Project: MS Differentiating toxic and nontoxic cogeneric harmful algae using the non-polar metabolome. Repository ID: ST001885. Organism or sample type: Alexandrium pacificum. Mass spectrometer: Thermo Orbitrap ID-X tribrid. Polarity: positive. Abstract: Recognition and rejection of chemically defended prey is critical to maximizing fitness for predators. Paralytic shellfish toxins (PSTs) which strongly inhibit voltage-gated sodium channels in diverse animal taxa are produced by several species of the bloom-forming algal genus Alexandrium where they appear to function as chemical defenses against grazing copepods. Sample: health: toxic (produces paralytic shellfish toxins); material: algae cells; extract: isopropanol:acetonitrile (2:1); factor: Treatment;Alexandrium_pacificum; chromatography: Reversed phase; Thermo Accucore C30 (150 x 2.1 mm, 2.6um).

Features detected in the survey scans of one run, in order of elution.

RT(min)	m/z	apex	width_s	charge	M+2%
6.58	922.786	5.2e5	3	-	-
6.58	822.755	5.2e5	6	-	-
6.58	892.645	1.9e6	3	1	23
6.58	726.640	1.2e6	3	1	22
6.58	762.708	6.3e5	3	1	-
6.59	675.604	1.4e6	4	1	-
6.59	703.564	9.7e5	4	1	-
6.59	832.645	7.4e5	3	1	-
6.59	852.671	7.2e5	5	-	-
6.59	974.744	6.1e5	4	-	-
6.59	762.625	5.9e5	4	1	-
6.59	728.583	5.4e5	4	1	-
6.60	804.614	4.5e6	3	1	16
6.60	944.755	3.1e6	3	1	23
6.60	856.645	1.6e6	4	1	28
6.60	1194.785	7.5e5	4	1	-
6.60	1012.818	6.2e5	8	1	-
6.60	972.786	6.2e5	3	-	-
6.60	824.640	6.1e5	3	1	-
6.61	921.679	2.4e6	3	1	13
6.62	568.530	2.3e6	4	1	9
6.62	638.608	1.6e6	4	1	-
6.62	596.561	1.2e6	4	1	-
6.62	748.567	1.2e6	4	1	17
6.62	652.624	7.3e5	4	1	-
6.62	573.486	6.8e5	5	1	-
6.62	764.574	6.6e5	13	-	-
6.63	551.503	2.7e6	4	1	-
6.63	886.713	2.5e6	4	1	17
6.63	928.760	1.5e6	3	1	-
6.63	479.392	8.0e5	12	-	-
6.64	994.770	3.8e6	4	1	28
6.64	971.695	2.7e6	3	1	25
6.65	1076.849	2.1e6	4	1	28
6.65	798.640	1.4e6	5	1	18
6.65	822.682	1.3e6	4	1	-
6.65	1020.786	1.0e6	4	1	-
6.65	1369.821	8.8e5	4	1	37
6.65	883.642	7.5e5	3	1	-
6.65	1386.848	6.5e5	4	1	-
6.66	1062.833	3.5e6	4	1	20
6.66	750.559	8.1e5	29	-	-
6.66	862.656	6.1e5	3	1	-
6.67	906.776	2.2e6	4	1	16
6.67	972.729	2.0e6	9	1	-
6.67	854.687	1.4e6	8	-	-
6.67	942.739	1.2e6	9	1	-
6.67	1582.138	1.1e6	3	1	39
6.67	761.641	9.0e5	3	1	-
6.67	998.744	7.4e5	12	1	-
6.67	1250.917	6.8e5	4	1	60
6.67	802.656	6.7e5	16	1	-
6.67	1121.691	5.2e5	3	1	-
6.68	904.703	4.3e6	11	1	-
6.68	898.714	2.2e6	7	1	30
6.68	1099.709	1.4e6	4	1	-
6.68	818.630	9.1e5	4	1	31
6.68	881.706	8.0e5	2	-	-
6.68	688.588	7.9e5	4	1	-
6.68	948.765	6.3e5	8	1	-
6.68	989.800	5.1e5	7	-	-
6.69	598.577	2.6e6	3	1	-
6.69	392.288	1.9e6	7	-	-
6.69	1120.769	1.7e6	4	1	-
6.69	882.718	1.3e6	4	-	-
6.69	928.703	9.4e5	12	1	-
6.69	910.714	7.3e5	7	1	-
6.69	970.770	7.1e5	5	1	-
6.69	618.525	7.0e5	4	1	-
6.69	372.319	6.6e5	7	-	-
6.69	1024.760	6.2e5	8	1	-
6.69	784.624	5.9e5	6	1	-
6.69	910.692	4.3e6	3	1	-
6.69	906.260	3.6e6	3	1	45
6.69	949.732	3.2e6	7	-	-
6.69	976.739	3.2e6	4	1	20
6.69	934.692	3.0e6	3	1	-
6.69	966.755	2.4e6	3	1	-
6.69	990.755	1.9e6	3	1	-
6.69	911.616	1.8e6	3	1	-
6.69	806.687	1.7e6	3	1	-
6.69	740.640	1.3e6	3	1	-
6.69	692.583	1.1e6	3	1	-
6.69	974.781	1.0e6	7	1	-
6.69	842.630	7.6e5	3	1	-
6.69	762.625	6.9e5	3	-	-
6.69	766.656	6.5e5	3	-	-
6.69	1001.763	6.1e5	6	-	-
6.69	768.651	5.6e5	4	1	-
6.69	974.838	5.5e5	4	-	-
6.70	904.761	1.9e6	4	1	-
6.70	994.722	1.5e6	3	1	23
6.70	884.755	1.2e6	3	1	-
6.70	954.718	1.1e6	5	1	-
6.70	976.757	9.2e5	7	-	-
6.70	698.572	5.9e5	3	1	-
6.72	948.729	4.2e6	8	-	-
6.72	1502.984	2.4e6	3	1	53
6.72	742.598	1.7e6	3	1	-
6.72	872.698	1.5e6	7	1	-
6.72	856.646	1.3e6	4	-	-
6.72	1332.913	9.6e5	4	1	-
6.72	782.645	9.1e5	4	1	-
6.72	1289.864	5.3e5	3	1	-
6.73	934.711	4.3e6	5	1	-
6.73	593.598	2.7e6	3	1	-
6.73	908.734	1.2e6	5	-	-
6.73	884.698	9.5e5	3	-	-
6.73	974.673	8.6e5	3	1	-
6.73	1026.776	8.3e5	4	1	-
6.73	1148.917	7.1e5	3	1	-
6.73	1174.933	6.8e5	3	1	36
6.73	858.718	6.6e5	7	-	-
6.74	950.802	4.2e6	4	1	21
6.74	1118.787	2.4e6	4	1	24
6.74	680.703	1.5e6	3	1	-
6.74	1047.818	1.4e6	3	1	22
6.74	664.588	1.3e6	3	1	-
6.74	694.719	1.1e6	4	-	-
6.74	969.759	1.0e6	7	-	-
6.74	1761.403	9.9e5	3	1	106
6.74	695.722	8.7e5	3	-	-
6.74	864.671	7.0e5	3	-	-
6.74	1787.419	6.2e5	2	1	67
6.74	1002.698	5.4e5	2	1	-
6.75	962.802	3.8e6	4	1	17
6.75	976.818	2.3e6	4	1	-
6.75	1122.784	9.8e5	3	1	-
6.75	1020.738	7.7e5	4	1	76
6.75	1038.833	6.5e5	5	1	-
6.75	1150.885	5.2e5	3	1	-
6.76	910.693	3.8e6	2	1	-
6.76	1382.929	1.9e6	3	1	39
6.76	1018.807	8.7e5	6	1	-
6.76	820.703	8.4e5	4	1	-
6.76	1778.359	6.1e5	2	-	-
6.76	938.722	5.7e5	7	1	-
6.76	960.729	5.5e5	3	-	-
6.76	1092.813	5.5e5	3	1	-
6.77	887.616	3.5e6	3	1	27
6.77	1094.787	3.0e6	3	1	35
6.77	1005.795	9.5e5	3	1	-
6.77	1748.291	9.2e5	2	-	-
6.77	1004.792	8.4e5	3	-	-
6.77	719.559	6.4e5	4	-	-
6.77	1747.288	5.2e5	3	-	-
6.78	924.729	2.4e6	11	1	-
6.78	906.740	1.5e6	4	1	-
6.78	880.724	1.3e6	3	1	-
6.78	844.645	1.2e6	4	1	-
6.78	792.671	5.7e5	12	-	-
6.79	988.739	2.1e6	4	1	-
6.79	1847.319	2.0e6	3	1	69
6.79	936.707	1.7e6	4	1	-
6.79	804.672	1.7e6	8	1	-
6.79	1797.303	1.5e6	2	1	72
6.79	1192.933	1.2e6	4	1	53
6.79	950.781	1.2e6	4	1	-
6.79	792.606	1.0e6	5	-	-
6.79	1823.319	9.1e5	3	1	57
6.79	828.672	8.3e5	13	1	-
6.79	905.685	7.6e5	4	1	-
6.79	991.758	7.3e5	3	-	-
6.79	936.719	6.0e5	2	-	-
6.79	778.656	5.9e5	8	-	-
6.79	924.766	5.7e5	10	-	-
6.80	988.818	3.9e6	4	1	23
6.80	896.677	2.8e6	6	1	-
6.80	856.703	2.7e6	10	1	18
6.80	992.770	2.7e6	4	1	-
6.80	959.687	2.1e6	3	1	-
6.80	780.672	1.9e6	4	1	-
6.80	740.640	1.5e6	3	1	-
6.80	766.656	1.4e6	4	1	-
6.80	913.632	1.3e6	4	1	32
6.80	810.640	9.8e5	3	1	-
6.80	806.621	7.3e5	6	-	-
6.80	850.750	7.3e5	4	-	-
6.80	970.807	7.3e5	4	1	-
6.80	836.734	6.4e5	4	-	-
6.80	965.799	5.2e5	4	-	-
6.80	974.744	4.3e6	6	1	-
6.80	944.755	4.3e6	4	1	-
6.80	926.745	2.7e6	4	1	-
6.80	1014.833	2.0e6	4	1	21
6.80	1254.866	1.5e6	3	1	-
6.80	915.748	1.4e6	3	1	-
6.80	1028.849	1.3e6	3	-	-
6.80	1282.897	8.7e5	3	1	-
6.80	855.691	7.7e5	3	-	-
6.80	508.545	6.8e5	3	-	-
6.80	762.625	6.6e5	3	-	-
6.80	1853.277	6.2e5	3	1	-
6.80	1034.838	5.7e5	7	-	-
6.80	776.640	5.5e5	6	-	-
6.80	949.710	5.2e5	7	-	-
6.81	1232.964	1.4e6	3	1	36
6.81	914.745	1.4e6	2	-	-
6.81	848.698	1.3e6	6	1	-
6.81	1000.797	1.2e6	8	1	-
6.81	874.714	9.8e5	9	1	-
6.81	1035.842	6.1e5	5	-	-
6.82	888.572	4.4e6	3	-	-
6.82	1078.865	1.5e6	3	1	35
6.82	917.579	1.2e6	6	1	-
6.82	822.719	1.2e6	3	1	-
6.82	1149.758	1.1e6	3	1	-
6.82	668.583	1.1e6	2	1	-
6.82	1020.823	1.1e6	4	1	-
6.82	1170.818	1.0e6	2	1	41
6.82	1006.807	1.0e6	3	1	-
6.82	960.755	7.8e5	6	-	-
6.82	912.677	7.5e5	3	1	-
6.82	786.640	6.6e5	8	-	-
6.82	1014.812	6.6e5	6	1	-
6.82	991.815	5.7e5	7	-	-
6.82	926.781	5.7e5	18	-	-
6.83	884.734	4.0e6	3	1	-
6.83	1044.771	3.2e6	3	1	32
6.83	1064.849	2.3e6	4	1	-
6.83	976.760	1.9e6	5	1	-
6.83	764.640	1.8e6	4	1	89
6.83	955.700	1.6e6	4	1	-
6.83	848.734	1.1e6	3	1	-
6.83	834.719	1.0e6	3	-	-
6.83	1008.765	9.0e5	8	1	-
6.83	976.797	8.6e5	8	1	-
6.83	889.690	7.7e5	3	-	-
6.83	1090.865	6.1e5	3	-	-
6.83	787.643	5.5e5	6	-	-
6.84	1216.065	2.1e6	2	1	-
6.84	619.527	2.1e6	3	1	-
6.84	579.535	1.4e6	3	1	-
6.84	834.682	1.3e6	4	1	22
6.84	1005.716	1.3e6	6	1	-
6.84	1211.110	1.1e6	2	1	-
6.84	1007.289	9.8e5	2	-	-
6.84	796.645	8.2e5	3	1	-
6.84	860.733	8.2e5	4	-	-
6.84	1009.288	5.3e5	2	-	-
6.85	912.708	4.2e6	3	1	19
6.85	889.632	3.9e6	3	1	22
6.85	537.572	2.4e6	4	1	-
6.85	640.588	1.5e6	3	1	-
6.85	624.677	1.5e6	3	1	-
6.85	910.749	1.1e6	3	-	-
6.85	638.692	8.9e5	4	-	-
6.85	1024.854	8.3e5	3	1	-
6.85	1070.838	6.9e5	4	1	-
6.85	732.614	6.5e5	5	-	-
6.86	954.776	1.8e6	4	1	-
6.86	859.664	1.6e6	6	1	-
6.86	940.739	1.0e6	4	1	-
6.86	980.767	9.8e5	2	-	-
6.86	860.698	8.1e5	4	-	-
6.86	1070.787	7.9e5	4	1	-
6.86	796.703	7.6e5	4	1	-
6.86	940.708	6.9e5	3	-	-
6.86	1202.808	6.7e5	2	1	-
6.87	872.677	3.5e6	3	1	18
6.87	956.734	2.7e6	9	1	-
6.87	1026.776	2.2e6	6	1	28
6.87	870.740	2.0e6	3	1	-
6.87	846.661	1.9e6	5	1	-
6.87	1801.334	1.2e6	3	1	71
6.87	1125.793	9.8e5	2	-	-
6.87	836.654	9.3e5	3	-	-
6.88	1148.801	1.8e6	4	1	30
6.88	1851.350	1.6e6	3	1	107
6.88	656.583	1.4e6	4	1	-
6.88	758.630	1.3e6	4	1	-
6.88	1308.913	8.0e5	7	-	-
6.89	820.645	3.6e6	2	1	16
6.89	902.745	1.9e6	4	-	-
6.89	946.692	1.8e6	3	1	-
6.89	990.755	1.4e6	5	1	-
6.89	553.519	1.3e6	3	-	-
6.89	1749.303	1.3e6	3	1	107
6.89	812.656	1.1e6	5	-	-
6.89	967.816	7.0e5	3	-	-
6.89	963.708	6.4e5	5	-	-
6.89	572.561	6.1e5	3	-	-
6.89	955.622	5.7e5	3	-	-
6.89	842.687	5.6e5	2	-	-
6.89	990.812	5.2e5	7	-	-
6.90	830.687	3.3e6	8	1	-
6.90	876.729	2.6e6	4	1	-
6.90	960.762	1.6e6	11	1	-
6.90	570.546	1.4e6	4	1	-
6.90	640.624	1.1e6	3	1	-
6.90	826.714	9.7e5	4	1	-
6.90	928.739	9.6e5	4	1	-
6.90	1179.868	8.5e5	3	-	-
6.90	1026.812	7.0e5	9	-	-
6.90	920.792	6.9e5	3	-	-
6.90	886.713	6.8e5	2	-	-
6.90	978.776	6.0e5	17	-	-
6.90	1178.865	5.7e5	3	-	-
6.90	1381.928	5.6e5	2	1	-
6.90	855.668	5.6e5	4	1	-
6.90	690.603	5.5e5	3	1	-
6.90	872.734	5.4e5	5	1	-
6.90	976.738	5.2e5	4	1	-
6.91	837.601	2.3e6	4	1	-
6.91	770.630	6.8e5	4	1	-
6.91	1054.844	5.5e5	4	1	-
6.92	953.764	1.6e6	13	-	-
6.92	808.645	1.5e6	5	1	21
6.92	952.796	1.5e6	4	1	-
6.92	1016.828	1.4e6	5	-	-
6.92	989.721	9.4e5	6	1	-
6.92	900.765	9.4e5	4	1	-
6.92	966.812	8.4e5	5	-	-
6.92	908.734	3.5e6	17	1	-
6.92	1002.812	3.3e6	5	1	-
6.92	937.689	2.2e6	2	1	-
6.92	1010.781	1.8e6	9	1	-
6.92	890.687	1.6e6	4	1	22
6.92	1017.831	1.5e6	4	-	-
6.92	903.748	1.1e6	8	-	-
6.92	806.687	8.4e5	12	-	-
6.92	978.812	7.0e5	5	1	-
6.92	906.776	6.4e5	5	-	-
6.92	1166.864	5.3e5	4	1	-
6.93	915.648	1.7e6	3	1	18
6.94	834.718	3.1e6	3	1	18
6.94	744.593	2.3e6	4	1	-
6.94	970.785	2.0e6	2	-	-
6.94	994.786	1.7e6	4	1	30
6.94	886.744	1.2e6	12	-	-
6.94	892.651	1.0e6	3	-	-
6.94	1178.917	1.0e6	4	1	-
6.94	905.685	7.2e5	5	-	-
6.94	780.629	7.2e5	7	1	-
6.95	900.729	4.5e6	7	1	26
6.95	980.770	3.7e6	4	1	-
6.95	898.692	3.0e6	4	-	-
6.95	860.734	1.8e6	3	-	-
6.95	914.724	1.4e6	4	-	-
6.95	837.658	1.1e6	7	-	-
6.95	1116.881	8.3e5	3	1	-
6.95	1192.881	6.6e5	3	1	44
6.95	947.771	6.1e5	3	-	-
6.96	1044.802	3.6e6	4	1	34
6.96	872.677	3.1e6	3	1	17
6.96	810.719	1.7e6	4	-	-
6.96	1052.828	1.2e6	6	1	-
6.96	972.708	9.4e5	3	1	-
6.96	794.687	8.0e5	3	1	-
6.96	1009.769	7.2e5	5	-	-
6.97	1020.802	4.4e6	4	1	31
6.97	926.745	3.4e6	8	1	16
6.97	965.663	2.9e6	4	1	26
6.97	988.739	2.6e6	4	-	-
6.97	964.739	2.4e6	4	-	-
6.97	1081.308	2.0e6	3	1	54
6.97	946.771	1.8e6	4	1	-
6.97	910.749	1.7e6	2	-	-
6.97	811.722	1.5e6	3	-	-
6.97	948.786	1.1e6	4	1	-
6.97	1016.849	9.6e5	4	1	-
6.97	1066.844	8.3e5	4	1	-
6.97	923.764	7.3e5	4	1	-
6.97	900.699	6.9e5	6	-	-
6.97	1028.828	6.6e5	9	-	-
6.97	796.645	6.0e5	6	-	-
6.97	976.818	5.6e5	4	1	-
6.97	331.284	5.2e5	6	-	-
6.97	931.700	5.1e5	6	1	-
6.97	857.685	5.1e5	5	-	-
6.98	978.833	4.6e6	4	1	24
6.98	941.663	3.3e6	7	1	-
6.98	810.661	2.4e6	4	1	-
6.98	631.564	7.5e5	4	1	-
6.98	1002.776	7.1e5	7	-	-
6.98	987.783	6.6e5	9	-	-
6.98	797.649	6.3e5	5	-	-
6.98	1754.338	6.1e5	4	1	-
6.98	879.748	6.1e5	11	-	-
6.98	789.659	5.2e5	4	-	-
6.99	839.616	3.7e6	3	1	23
6.99	862.692	3.2e6	3	-	-
6.99	822.661	3.2e6	4	1	18
6.99	917.579	1.4e6	3	-	-
6.99	930.755	1.3e6	4	-	-
6.99	746.630	1.2e6	4	1	-
6.99	173.448	1.0e6	3	-	-
6.99	652.624	9.6e5	3	1	-
6.99	890.724	8.7e5	3	1	-
6.99	852.729	8.7e5	5	-	-
6.99	838.661	6.9e5	7	-	-
6.99	864.699	6.8e5	3	-	-
6.99	878.745	6.7e5	10	-	-
6.99	810.697	6.3e5	9	-	-
6.99	868.703	5.4e5	3	-	-
6.99	811.701	5.2e5	3	-	-
7.00	952.760	2.6e6	8	-	-
7.00	1218.948	1.0e6	4	1	53
7.01	892.703	1.8e6	4	1	-
7.01	734.630	1.3e6	4	1	-
